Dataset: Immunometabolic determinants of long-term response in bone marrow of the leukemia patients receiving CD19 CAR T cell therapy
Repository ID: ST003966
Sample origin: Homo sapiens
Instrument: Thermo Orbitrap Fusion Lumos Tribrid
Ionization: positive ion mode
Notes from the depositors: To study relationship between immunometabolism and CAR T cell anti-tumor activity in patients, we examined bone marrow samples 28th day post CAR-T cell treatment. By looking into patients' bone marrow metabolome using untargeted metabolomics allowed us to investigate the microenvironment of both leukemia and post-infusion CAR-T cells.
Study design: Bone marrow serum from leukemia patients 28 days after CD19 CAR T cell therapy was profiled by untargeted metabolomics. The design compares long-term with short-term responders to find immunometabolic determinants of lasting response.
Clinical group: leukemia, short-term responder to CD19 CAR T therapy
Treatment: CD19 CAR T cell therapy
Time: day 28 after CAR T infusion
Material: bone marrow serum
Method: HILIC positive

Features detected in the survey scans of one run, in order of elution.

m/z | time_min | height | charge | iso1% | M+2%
111.0553 | 4.65 | 1.3e6 | - | - | -
91.0542 | 4.65 | 4.8e5 | - | - | -
123.0804 | 4.65 | 4.0e5 | - | - | -
264.1429 | 4.65 | 3.6e5 | - | - | -
362.1574 | 4.65 | 2.7e5 | - | - | -
593.3329 | 4.65 | 2.6e5 | - | - | -
119.0855 | 4.65 | 2.2e5 | - | - | -
270.2427 | 4.65 | 1.6e5 | - | - | -
288.2535 | 4.66 | 1.5e6 | - | - | -
217.0165 | 4.66 | 9.7e5 | - | - | -
285.0945 | 4.66 | 9.0e5 | - | - | -
81.0447 | 4.66 | 6.9e5 | - | - | -
222.1126 | 4.66 | 3.1e5 | - | - | -
319.2843 | 4.66 | 3.1e5 | - | - | -
170.1175 | 4.66 | 2.0e5 | - | - | -
173.1325 | 4.66 | 2.0e5 | - | - | -
294.2066 | 4.66 | 1.7e5 | - | - | -
680.4798 | 4.66 | 1.5e5 | - | - | -
294.1339 | 4.67 | 1.1e6 | - | - | -
266.1387 | 4.67 | 1.1e6 | - | - | -
97.0760 | 4.67 | 8.8e5 | - | - | -
137.0597 | 4.67 | 6.7e5 | - | - | -
118.0651 | 4.67 | 3.8e5 | - | - | -
427.1669 | 4.67 | 3.3e5 | 1 | 32 | -
198.1852 | 4.67 | 2.9e5 | - | - | -
446.1807 | 4.67 | 2.3e5 | - | - | -
664.4568 | 4.67 | 2.2e5 | - | - | -
537.1913 | 4.67 | 2.2e5 | - | - | -
242.2116 | 4.67 | 1.6e5 | - | - | -
99.0553 | 4.68 | 5.4e5 | - | - | -
271.0143 | 4.68 | 2.4e5 | - | - | -
101.0709 | 4.68 | 2.4e5 | - | - | -
292.1183 | 4.68 | 2.2e5 | - | - | -
111.0553 | 4.69 | 1.4e6 | - | - | -
158.9640 | 4.69 | 2.4e5 | - | - | -
313.2355 | 4.69 | 2.2e5 | - | - | -
366.3212 | 4.69 | 1.6e5 | - | - | -
194.1176 | 4.70 | 7.9e5 | - | - | -
244.1908 | 4.70 | 5.8e5 | - | - | -
578.2541 | 4.70 | 4.5e5 | - | - | -
203.0620 | 4.70 | 3.6e5 | - | - | -
121.0648 | 4.70 | 3.4e5 | - | - | -
234.1490 | 4.70 | 2.1e5 | - | - | -
676.5464 | 4.70 | 1.9e5 | - | - | -
286.0978 | 4.70 | 1.7e5 | - | - | -
144.9822 | 4.71 | 1.3e6 | - | - | -
485.2579 | 4.71 | 1.9e5 | - | - | -
238.1914 | 4.71 | 1.9e5 | - | - | -
150.0994 | 4.71 | 1.8e5 | - | - | -
74.0600 | 4.72 | 6.9e5 | - | - | -
283.1751 | 4.72 | 2.4e5 | - | - | -
97.0648 | 4.72 | 2.2e5 | - | - | -
312.1150 | 4.73 | 5.9e5 | - | - | -
378.1699 | 4.73 | 3.5e5 | - | - | -
261.1599 | 4.73 | 2.9e5 | - | - | -
227.2007 | 4.73 | 2.5e5 | - | - | -
178.2895 | 4.74 | 7.1e5 | - | - | -
235.0466 | 4.74 | 5.5e5 | - | - | -
575.2556 | 4.74 | 2.1e5 | - | - | -
247.0884 | 4.74 | 2.0e5 | - | - | -
256.0251 | 4.74 | 1.8e5 | - | - | -
81.0699 | 4.74 | 1.7e5 | - | - | -
145.0760 | 4.75 | 3.3e5 | - | - | -
605.2761 | 4.75 | 1.9e5 | - | - | -
338.3418 | 4.75 | 1.8e5 | - | - | -
126.0743 | 4.76 | 1.9e5 | - | - | -
111.0804 | 4.76 | 1.8e5 | - | - | -
191.1431 | 4.76 | 1.8e5 | - | - | -
261.1310 | 4.76 | 1.6e5 | - | - | -
114.0913 | 4.77 | 9.7e5 | - | - | -
380.1678 | 4.77 | 4.7e5 | - | - | -
280.1544 | 4.77 | 3.1e5 | - | - | -
186.2217 | 4.77 | 2.0e5 | - | - | -
650.4383 | 4.77 | 1.9e5 | - | - | -
279.1421 | 4.78 | 4.3e5 | - | - | -
352.3209 | 4.78 | 4.0e5 | - | - | -
350.1576 | 4.78 | 3.0e5 | - | - | -
95.0855 | 4.78 | 2.8e5 | - | - | -
416.2644 | 4.78 | 2.7e5 | - | - | -
336.3109 | 4.78 | 2.6e5 | - | - | -
128.0706 | 4.78 | 2.2e5 | - | - | -
371.2985 | 4.78 | 2.0e5 | - | - | -
452.3944 | 4.78 | 1.8e5 | - | - | -
146.9804 | 4.79 | 6.1e5 | - | - | -
200.9967 | 4.79 | 2.7e5 | - | - | -
225.1347 | 4.79 | 1.9e5 | - | - | -
336.2827 | 4.79 | 1.9e5 | - | - | -
579.2565 | 4.79 | 1.9e5 | - | - | -
138.0913 | 4.80 | 3.5e5 | - | - | -
102.1277 | 4.81 | 1.3e6 | - | - | -
97.0760 | 4.81 | 8.8e5 | - | - | -
218.0925 | 4.81 | 6.1e5 | - | - | -
228.0198 | 4.81 | 5.9e5 | - | - | -
221.0922 | 4.81 | 3.4e5 | - | - | -
461.2072 | 4.81 | 1.9e5 | - | - | -
424.3634 | 4.81 | 1.9e5 | - | - | -
108.0556 | 4.82 | 1.1e6 | - | - | -
88.0757 | 4.82 | 7.4e5 | - | - | -
308.2798 | 4.82 | 5.8e5 | 1 | 23 | -
147.0553 | 4.82 | 4.0e5 | - | - | -
